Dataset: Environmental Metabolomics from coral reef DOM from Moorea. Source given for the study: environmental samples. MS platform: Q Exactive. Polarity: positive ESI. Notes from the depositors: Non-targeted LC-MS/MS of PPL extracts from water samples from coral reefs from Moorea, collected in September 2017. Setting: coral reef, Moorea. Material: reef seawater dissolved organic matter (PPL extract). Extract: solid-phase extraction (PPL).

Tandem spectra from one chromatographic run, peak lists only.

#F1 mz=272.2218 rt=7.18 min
100.076 0.79
160.097 1.00
272.221 0.60

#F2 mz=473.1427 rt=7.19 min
79.054 0.03
81.069 0.03
86.059 0.10
91.054 0.03
93.069 0.04
98.060 0.03
105.070 0.04
107.086 0.03
111.044 0.05
119.086 0.04
121.101 0.04
129.054 0.02
147.117 0.04
227.089 0.08
228.093 0.05
229.094 0.05
232.170 0.04
246.141 0.02
250.180 1.00
251.188 0.03
252.196 0.16
267.119 0.03
268.123 0.03
269.126 0.05
414.069 0.20

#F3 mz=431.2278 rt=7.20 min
83.049 0.22
85.028 0.05
95.086 0.07
101.060 0.30
111.044 1.00
123.080 0.04
129.055 0.47
141.091 0.05
147.065 0.10
169.086 0.35
187.096 0.84
227.128 0.32
245.138 0.32
373.186 0.20
431.227 0.20

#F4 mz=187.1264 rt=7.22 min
83.086 0.23
88.022 1.00
105.048 0.04
142.069 0.05
187.126 0.46

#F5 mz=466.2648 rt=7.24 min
83.049 0.06
87.044 0.03
95.085 0.02
101.060 0.13
111.044 0.43
129.055 0.17
147.065 0.04
155.070 0.05
169.086 0.17
187.096 0.41
227.128 0.11
245.138 1.00
373.186 0.16
431.228 0.39

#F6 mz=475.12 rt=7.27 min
81.070 0.03
91.054 0.02
93.070 0.03
95.049 0.02
95.085 0.02
100.076 0.04
105.070 0.03
107.086 0.03
109.065 0.02
119.085 0.03
121.101 0.02
123.080 0.02
131.085 0.02
145.101 0.02
147.115 0.03
161.096 0.02
165.091 0.02
311.233 1.00
312.241 0.03
313.248 0.19
443.174 0.02
475.124 0.04

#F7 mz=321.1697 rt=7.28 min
105.070 0.24
107.086 0.28
109.065 0.22
119.086 0.24
121.101 0.23
123.081 0.21
133.101 0.20
135.080 0.18
145.102 0.27
157.101 0.24
159.117 0.26
161.096 0.22
171.117 0.26
173.096 0.25
173.133 0.27
175.112 0.22
183.117 0.19
187.112 0.25
197.133 0.21
199.112 0.20
201.092 0.20
201.128 0.24
215.107 0.24
215.143 0.25
229.122 0.28
229.158 0.19
243.102 0.19
243.138 0.37
257.154 0.39
261.149 0.53
275.164 0.39
285.149 0.29
289.145 0.18
303.159 0.68
303.195 0.18
321.170 1.00

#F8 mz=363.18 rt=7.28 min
87.044 0.23
93.070 0.16
95.085 0.16
119.086 0.28
123.080 0.15
133.101 0.16
145.101 0.20
157.101 0.23
159.117 0.18
161.096 0.16
171.117 0.23
173.096 0.16
187.112 0.18
199.112 0.19
201.128 0.16
211.113 0.17
211.148 0.17
213.127 0.15
215.107 0.18
225.127 0.16
229.124 0.18
239.143 0.18
243.138 0.23
253.159 0.16
257.153 0.28
267.138 0.18
271.133 0.19
271.168 0.23
281.154 0.21
285.148 0.26
299.164 0.33
303.159 0.22
317.175 0.33
327.159 0.27
345.170 0.63
363.181 1.00

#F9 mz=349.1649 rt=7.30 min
93.070 0.23
95.086 0.22
107.085 0.21
109.065 0.33
119.086 0.21
121.102 0.21
123.080 0.21
145.101 0.25
157.101 0.29
159.117 0.23
161.096 0.22
171.117 0.25
187.112 0.26
197.133 0.23
201.127 0.21
211.112 0.26
211.148 0.22
225.128 0.30
229.122 0.22
239.144 0.20
243.138 0.35
253.123 0.20
257.154 0.39
271.133 0.37
271.169 0.24
285.149 0.44
285.184 0.25
289.144 0.28
289.180 0.21
303.159 0.39
313.143 0.29
313.180 0.26
317.141 0.22
331.153 0.56
331.190 0.53
349.164 1.00

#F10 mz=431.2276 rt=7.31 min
83.049 0.21
85.028 0.05
95.086 0.06
101.060 0.30
111.044 1.00
123.080 0.05
129.055 0.44
141.091 0.05
147.065 0.10
169.086 0.34
187.097 0.95
227.128 0.33
245.138 0.32
373.186 0.27
431.227 0.38

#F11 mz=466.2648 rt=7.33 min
83.049 0.06
95.086 0.03
101.060 0.15
111.044 0.46
123.080 0.02
129.055 0.20
147.065 0.05
169.086 0.17
187.097 0.53
227.128 0.14
245.138 1.00
373.186 0.24
431.228 0.51

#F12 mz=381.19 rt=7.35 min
81.070 0.58
105.070 0.58
107.086 0.76
109.065 0.84
119.086 0.86
121.102 0.62
123.081 0.57
133.101 0.56
135.081 0.54
145.102 0.60
157.101 0.65
159.081 0.61
159.118 0.58
161.096 0.52
169.101 0.50
171.117 0.56
173.097 0.53
173.133 0.48
187.112 0.62
215.107 0.76
229.123 0.71
243.138 0.71
257.155 0.73
271.135 0.61
271.168 0.51
285.149 0.90
303.159 0.89
317.174 0.77
331.154 0.81
335.185 0.49
345.168 1.00
346.173 0.65
349.166 0.52
363.181 0.89
364.183 0.69
381.192 0.98

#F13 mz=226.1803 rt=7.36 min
79.055 0.07
81.070 0.25
83.086 0.21
84.960 0.06
93.070 0.10
95.086 0.24
96.081 0.03
97.065 0.08
97.101 0.17
100.076 0.06
100.112 0.04
107.086 0.20
109.101 0.06
110.097 0.03
111.081 0.07
114.091 0.04
117.057 0.04
121.101 0.19
123.117 0.04
124.112 0.07
125.096 0.03
127.075 0.05
131.086 0.05
135.117 0.07
138.128 0.06
143.997 0.03
149.133 0.04
162.007 0.10
163.148 0.34
173.132 0.09
180.175 0.74
181.159 0.13
190.159 0.03
198.185 0.09
208.170 0.09
226.181 1.00

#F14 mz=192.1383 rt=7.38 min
91.054 0.03
100.076 0.15
119.049 0.73
192.138 1.00

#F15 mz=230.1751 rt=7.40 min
79.054 0.03
81.070 0.04
83.086 0.02
93.070 0.05
95.086 0.04
97.065 0.06
107.086 0.06
109.101 0.02
111.080 0.02
111.117 0.03
121.101 0.03
135.117 0.32
145.101 0.03
152.143 0.16
153.127 0.21
163.112 0.07
170.154 0.07
180.138 0.06
181.122 0.02
198.149 1.00

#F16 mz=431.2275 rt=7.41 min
81.070 0.08
83.049 0.20
93.070 0.06
95.049 0.06
95.085 0.08
101.060 0.30
105.070 0.06
107.086 0.11
111.044 0.76
117.055 0.07
119.085 0.07
121.101 0.05
123.081 0.11
125.060 0.06
129.055 0.42
133.101 0.06
135.081 0.07
145.102 0.05
147.066 0.10
147.080 0.05
151.076 0.05
157.101 0.07
161.096 0.05
163.112 0.06
169.086 0.31
173.097 0.05
175.076 0.06
175.113 0.06
187.097 1.00
227.127 0.30
245.138 0.23
335.163 0.06
349.235 0.08
373.187 0.31
395.188 0.05
413.195 0.07

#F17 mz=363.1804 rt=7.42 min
93.070 0.15
95.086 0.15
107.085 0.15
109.065 0.13
109.101 0.12
119.086 0.16
121.101 0.14
131.086 0.12
145.101 0.16
157.101 0.16
159.117 0.12
171.117 0.20
173.096 0.14
187.113 0.13
197.133 0.17
211.112 0.15
211.148 0.14
215.107 0.13
217.123 0.13
225.128 0.13
239.143 0.18
243.138 0.16
257.154 0.22
267.138 0.18
271.134 0.15
271.169 0.16
281.154 0.14
285.149 0.24
299.164 0.35
303.160 0.14
313.143 0.17
317.175 0.23
327.159 0.24
331.155 0.17
345.170 0.40
363.180 1.00

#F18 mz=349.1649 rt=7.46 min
85.065 0.17
105.070 0.15
107.086 0.16
109.065 0.15
119.086 0.16
133.101 0.17
143.086 0.15
145.101 0.17
157.101 0.19
159.117 0.18
161.096 0.15
171.117 0.20
173.096 0.16
173.133 0.14
183.117 0.18
185.132 0.17
197.132 0.15
201.128 0.16
211.112 0.15
215.107 0.15
225.128 0.16
229.123 0.19
239.144 0.15
243.138 0.29
257.154 0.27
271.133 0.28
285.149 0.32
285.184 0.20
289.143 0.20
303.159 0.26
313.143 0.21
313.180 0.24
317.139 0.16
331.154 0.40
331.191 0.32
349.164 1.00

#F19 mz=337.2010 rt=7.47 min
97.028 0.36
105.070 0.06
107.086 0.07
109.065 0.07
119.085 0.08
123.080 0.09
129.054 0.07
131.086 0.08
133.101 0.08
145.101 0.06
151.075 0.35
157.101 0.07
159.116 0.08
161.096 0.08
171.117 0.09
173.096 0.06
175.112 0.11
185.132 0.07
189.127 0.13
199.111 0.07
203.107 0.07
207.138 0.15
213.127 0.09
217.123 0.10
231.138 0.09
235.133 0.95
245.154 0.08
259.132 0.09
273.149 0.08
291.159 0.09
301.179 0.07
305.137 0.07
305.175 0.12
319.154 0.13
319.190 0.11
337.201 1.00

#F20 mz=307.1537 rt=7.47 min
85.065 0.62
99.044 0.32
107.086 0.23
109.065 0.19
113.060 0.45
119.086 0.21
121.101 0.21
131.086 0.17
133.101 0.18
135.080 0.19
145.101 0.24
151.076 0.16
157.101 0.20
159.117 0.29
161.096 0.25
163.076 0.32
169.102 0.16
173.097 0.29
173.133 0.24
187.112 0.34
191.107 0.16
197.096 0.22
201.127 0.30
205.123 0.17
215.107 0.32
229.123 0.32
233.117 0.20
243.138 0.34
247.133 0.37
257.117 0.53
261.149 0.26
271.134 0.17
275.126 0.29
289.143 0.43
289.179 0.33
307.154 1.00

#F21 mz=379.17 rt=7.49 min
95.049 0.25
95.086 0.28
105.070 0.24
107.086 0.26
109.065 0.21
119.086 0.28
131.085 0.22
133.101 0.22
145.101 0.26
149.096 0.22
157.101 0.30
159.117 0.21
171.117 0.23
173.096 0.22
199.112 0.27
213.127 0.22
215.107 0.21
217.123 0.26
241.123 0.25
255.138 0.32
269.154 0.28
273.148 0.30
283.133 0.29
287.164 0.21
301.143 0.32
301.179 0.22
315.158 0.40
319.154 0.22
329.138 0.21
333.169 0.33
343.155 0.20
343.191 0.23
347.149 0.23
361.164 0.45
361.202 0.30
379.170 1.00

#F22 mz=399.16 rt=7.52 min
81.070 0.46
83.049 0.33
93.070 0.43
95.049 0.34
95.086 0.35
97.065 0.33
105.070 0.32
107.086 0.52
109.065 0.47
109.101 0.37
111.044 0.34
111.081 0.35
119.086 0.37
121.101 0.37
123.080 0.40
131.086 0.36
133.101 0.53
135.080 0.46
145.102 0.40
147.117 0.34
149.096 0.39
159.081 0.37
161.096 0.33
165.091 0.33
173.096 0.42
187.112 0.33
205.123 0.33
209.079 0.99
213.074 0.77
295.115 1.00
299.106 0.49
303.159 0.34
331.153 0.41
346.174 0.35
364.184 0.50
382.194 0.38

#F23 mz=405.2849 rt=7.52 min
79.054 0.05
81.070 0.13
85.101 0.08
93.070 0.11
95.049 0.07
95.086 0.13
97.065 0.04
99.080 0.07
105.070 0.05
107.085 0.07
109.101 0.05
113.096 0.11
119.086 0.06
121.101 0.15
133.101 0.06
135.117 0.04
139.112 0.10
141.127 0.04
145.101 0.05
147.117 0.07
149.096 0.06
151.112 0.11
155.107 0.05
161.133 0.05
163.112 0.04
165.128 0.11
183.138 0.08
203.127 0.07
221.153 0.06
241.143 0.05
259.154 0.05
277.216 1.00
295.226 0.24
351.253 0.08
369.264 0.10
387.273 0.08

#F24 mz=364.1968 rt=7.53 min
83.049 0.03
101.060 0.09
111.044 0.27
115.075 0.04
129.055 0.13
143.070 0.05
147.065 0.03
161.081 0.04
169.086 0.03
187.097 1.00
201.112 0.56

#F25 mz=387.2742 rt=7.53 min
79.054 0.17
81.070 0.32
83.086 0.14
85.101 0.29
91.054 0.13
93.070 0.35
95.049 0.12
95.086 0.52
97.101 0.13
99.081 0.12
105.070 0.16
107.086 0.24
109.101 0.17
113.096 0.45
119.086 0.20
121.101 0.43
125.097 0.14
131.086 0.13
133.101 0.16
137.060 0.12
139.112 0.33
141.128 0.13
145.101 0.13
147.117 0.22
149.096 0.18
151.112 0.13
165.127 0.24
167.107 0.12
183.138 0.13
185.117 0.14
187.128 0.20
203.128 0.14
277.216 1.00
295.227 0.47
351.253 0.14
387.274 0.20

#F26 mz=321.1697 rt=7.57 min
93.070 0.17
95.049 0.37
107.086 0.25
109.065 0.22
119.086 0.21
121.101 0.17
131.085 0.18
135.080 0.17
145.102 0.21
151.075 0.17
157.101 0.18
159.117 0.20
161.096 0.23
171.117 0.18
173.096 0.25
173.133 0.17
175.112 0.16
177.091 0.24
187.112 0.24
201.091 0.17
201.127 0.21
215.107 0.26
215.143 0.20
219.138 0.20
229.123 0.25
243.138 0.30
257.117 0.29
257.153 0.32
261.148 0.22
271.132 0.17
275.164 0.26
285.147 0.23
289.143 0.29
303.158 0.45
303.194 0.17
321.168 1.00

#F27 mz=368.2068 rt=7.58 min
83.049 0.14
119.086 0.15
121.101 0.15
145.101 0.16
149.096 0.14
171.118 0.14
185.132 0.13
191.108 0.13
199.112 0.14
203.107 0.13
209.117 0.18
227.143 0.19
245.155 0.22
255.138 0.18
259.133 0.18
259.169 0.22
269.154 0.18
273.112 0.13
273.149 0.22
277.107 0.22
287.164 0.50
291.123 0.14
291.159 0.19
301.143 0.28
305.138 0.20
305.174 0.48
315.159 0.29
315.195 0.15
319.117 0.13
319.154 0.40
333.132 0.18
333.169 0.98
333.206 0.14
351.143 0.23
351.181 1.00
368.209 0.16

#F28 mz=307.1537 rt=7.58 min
85.065 0.42
105.070 0.17
107.086 0.21
109.065 0.21
113.060 0.26
119.086 0.25
121.101 0.18
123.080 0.18
133.101 0.20
145.101 0.24
159.080 0.19
159.117 0.28
161.096 0.21
163.076 0.27
173.096 0.33
173.133 0.23
183.117 0.19
187.112 0.35
191.070 0.18
191.107 0.19
201.128 0.31
205.123 0.18
211.112 0.17
215.107 0.33
219.138 0.18
229.123 0.41
233.117 0.18
243.138 0.24
247.133 0.45
257.116 0.34
261.148 0.25
271.168 0.18
275.128 0.40
289.143 0.39
289.179 0.36
307.153 1.00

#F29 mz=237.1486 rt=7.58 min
93.070 0.08
95.049 0.06
95.086 0.05
97.065 0.05
105.070 0.05
107.086 0.11
109.065 0.05
113.060 0.08
119.086 0.05
121.101 0.07
123.080 0.34
124.088 0.06
125.096 0.16
131.086 0.05
133.101 0.08
135.080 0.07
135.117 0.08
145.101 0.12
149.096 0.05
149.133 0.06
159.081 0.04
159.117 0.10
161.096 0.04
163.076 0.06
163.112 0.07
173.133 0.04
174.953 0.08
177.091 0.11
177.127 0.17
187.112 0.04
191.107 0.05
191.143 0.06
193.122 0.04
205.122 0.10
219.138 0.23
237.149 1.00

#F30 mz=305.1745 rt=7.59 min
81.070 0.15
93.070 0.14
95.085 0.14
107.049 0.42
107.086 0.18
119.086 0.19
123.080 0.13
131.085 0.15
145.101 0.23
149.060 0.23
157.101 0.23
159.081 0.17
159.117 0.20
161.096 0.16
171.117 0.27
173.096 0.14
177.091 0.19
185.096 0.17
185.132 0.17
187.112 0.18
199.112 0.20
203.107 0.17
217.123 0.16
227.107 0.19
227.143 0.19
231.101 0.15
241.123 0.14
241.158 0.13
245.117 0.21
245.154 0.23
259.132 0.19
259.169 0.26
269.154 0.23
287.128 0.14
287.164 0.60
305.174 1.00

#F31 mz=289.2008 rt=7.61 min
79.054 0.07
81.070 0.19
83.049 0.04
85.101 0.14
91.054 0.05
93.070 0.05
95.086 0.15
97.065 0.04
99.080 0.20
101.060 0.05
105.070 0.06
109.065 0.07
109.101 0.05
111.044 0.13
113.096 0.19
115.075 0.04
119.086 0.09
121.101 0.03
123.080 0.08
127.075 0.04
129.055 0.10
133.101 0.05
137.060 0.12
137.096 0.07
141.091 0.14
143.070 0.05
155.107 0.09
161.133 0.06
175.148 0.12
177.127 0.30
179.143 0.04
193.159 0.41
203.143 0.06
221.154 1.00
239.164 0.15
253.180 0.13

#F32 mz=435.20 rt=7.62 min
81.070 0.15
83.049 0.15
93.070 0.18
95.049 0.17
95.086 0.16
105.070 0.15
107.086 0.17
109.065 0.17
119.086 0.19
123.080 0.19
131.086 0.16
133.101 0.15
135.081 0.18
143.086 0.16
145.101 0.20
147.117 0.15
157.102 0.13
159.117 0.13
171.117 0.14
173.097 0.17
177.091 0.14
195.117 0.15
227.107 0.16
231.138 0.13
269.154 0.14
283.169 0.13
311.164 0.14
329.176 0.13
339.160 0.17
357.170 0.19
371.186 0.14
385.164 0.14
399.179 0.16
403.176 0.15
417.186 0.24
435.200 1.00

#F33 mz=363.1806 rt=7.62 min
81.070 0.15
95.086 0.15
107.085 0.18
119.085 0.21
121.101 0.17
128.107 0.22
129.111 0.13
135.080 0.16
145.101 0.16
147.081 0.13
156.102 0.33
157.104 0.27
159.117 0.13
171.117 0.18
173.096 0.17
183.117 0.15
185.133 0.15
187.112 0.14
211.148 0.14
215.107 0.16
225.128 0.15
239.143 0.18
243.138 0.14
257.154 0.20
267.138 0.16
271.134 0.14
271.169 0.18
285.148 0.25
299.164 0.28
303.160 0.16
317.174 0.26
327.159 0.20
331.155 0.14
345.169 0.48
345.207 0.14
363.178 1.00

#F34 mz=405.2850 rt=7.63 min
79.054 0.08
81.070 0.15
83.086 0.07
85.101 0.16
93.070 0.12
95.049 0.08
95.086 0.18
97.101 0.09
99.080 0.07
105.070 0.06
107.086 0.11
109.101 0.10
113.096 0.23
119.086 0.07
121.101 0.16
125.096 0.11
133.101 0.06
135.117 0.07
139.112 0.15
141.127 0.09
147.117 0.10
149.096 0.08
155.107 0.07
165.127 0.27
167.107 0.06
183.138 0.11
185.117 0.12
189.112 0.12
241.143 0.07
259.154 0.12
259.205 0.08
277.216 1.00
295.226 0.46
351.253 0.11
369.264 0.14
387.274 0.08

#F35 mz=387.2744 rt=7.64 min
79.054 0.16
81.070 0.35
85.101 0.36
91.054 0.12
93.070 0.27
95.086 0.40
97.065 0.10
97.101 0.10
99.080 0.11
105.070 0.14
107.086 0.23
109.101 0.16
113.096 0.44
119.086 0.13
121.101 0.41
125.096 0.12
133.101 0.13
135.117 0.12
139.112 0.32
141.127 0.15
147.117 0.17
149.096 0.17
151.112 0.10
165.127 0.26
167.107 0.11
183.138 0.15
185.117 0.15
189.112 0.13
193.122 0.10
203.127 0.11
259.154 0.14
259.205 0.10
277.216 1.00
295.226 0.49
351.253 0.15
369.263 0.13

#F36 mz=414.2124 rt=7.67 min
99.044 0.23
107.086 0.23
119.086 0.27
135.080 0.25
149.096 0.23
161.096 0.23
217.122 0.26
227.107 0.23
231.138 0.27
241.123 0.25
245.117 0.26
255.138 0.30
259.133 0.38
269.153 0.24
273.149 0.39
287.128 0.41
291.160 0.24
301.143 0.46
301.180 0.29
305.138 0.52
315.122 0.24
319.154 0.59
329.139 0.30
329.175 0.24
333.132 0.23
333.169 0.50
337.165 0.31
347.149 0.66
347.186 0.25
351.180 0.35
361.164 0.37
361.203 0.23
365.160 1.00
379.175 0.76
379.213 0.24
397.185 0.48

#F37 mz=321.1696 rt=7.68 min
81.070 0.24
95.049 0.20
107.085 0.27
109.065 0.25
119.086 0.29
121.101 0.19
123.080 0.20
131.086 0.20
133.101 0.26
135.081 0.22
143.085 0.19
145.101 0.29
147.081 0.19
147.117 0.19
157.101 0.24
159.117 0.28
161.096 0.24
171.117 0.23
173.096 0.26
173.132 0.25
175.112 0.20
187.112 0.25
197.132 0.26
201.127 0.28
215.107 0.27
215.143 0.27
229.122 0.27
243.138 0.41
257.153 0.32
261.148 0.30
275.164 0.30
285.149 0.31
289.143 0.27
303.159 0.65
303.195 0.29
321.169 1.00

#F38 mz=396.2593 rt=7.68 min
93.070 0.03
95.086 0.03
97.101 0.04
107.086 0.04
109.065 0.03
119.086 0.03
125.096 0.07
135.081 0.04
145.101 0.03
157.101 0.03
199.111 0.03
203.107 0.03
213.128 0.03
215.128 0.05
229.143 1.00
241.122 0.03
255.139 0.04
273.148 0.04
283.132 0.04
287.164 0.03
292.198 0.03
301.143 0.04
301.179 0.03
315.158 0.05
319.154 0.04
329.138 0.05
329.174 0.04
333.169 0.07
343.155 0.04
343.188 0.04
347.148 0.07
347.207 0.04
361.164 0.13
361.202 0.06
379.174 0.10
379.215 0.03

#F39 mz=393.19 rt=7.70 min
93.070 0.37
95.049 0.37
95.086 0.31
105.070 0.27
107.086 0.34
109.065 0.35
109.101 0.28
119.086 0.39
121.101 0.31
123.080 0.30
133.101 0.43
145.101 0.33
147.081 0.26
159.117 0.29
161.096 0.31
171.117 0.33
173.096 0.29
187.112 0.32
203.106 0.30
213.127 0.32
215.107 0.31
227.144 0.26
229.122 0.29
241.123 0.35
255.138 0.32
269.154 0.44
283.133 0.32
297.149 0.48
301.144 0.29
311.177 0.47
315.160 0.38
343.155 0.37
357.170 0.38
361.167 0.34
375.179 0.66
393.191 1.00

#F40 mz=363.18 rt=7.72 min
83.049 0.21
93.070 0.20
95.086 0.22
99.044 0.20
107.086 0.26
109.065 0.24
109.101 0.22
119.085 0.30
121.101 0.22
133.101 0.21
145.101 0.23
157.101 0.25
159.080 0.19
159.117 0.26
161.096 0.19
171.117 0.28
173.096 0.28
175.111 0.21
183.117 0.24
215.107 0.27
229.122 0.24
239.143 0.24
243.138 0.26
257.116 0.22
257.154 0.29
267.138 0.19
271.169 0.26
285.148 0.39
299.164 0.51
303.159 0.34
317.173 0.36
327.159 0.38
331.155 0.22
345.169 0.84
345.207 0.21
363.180 1.00
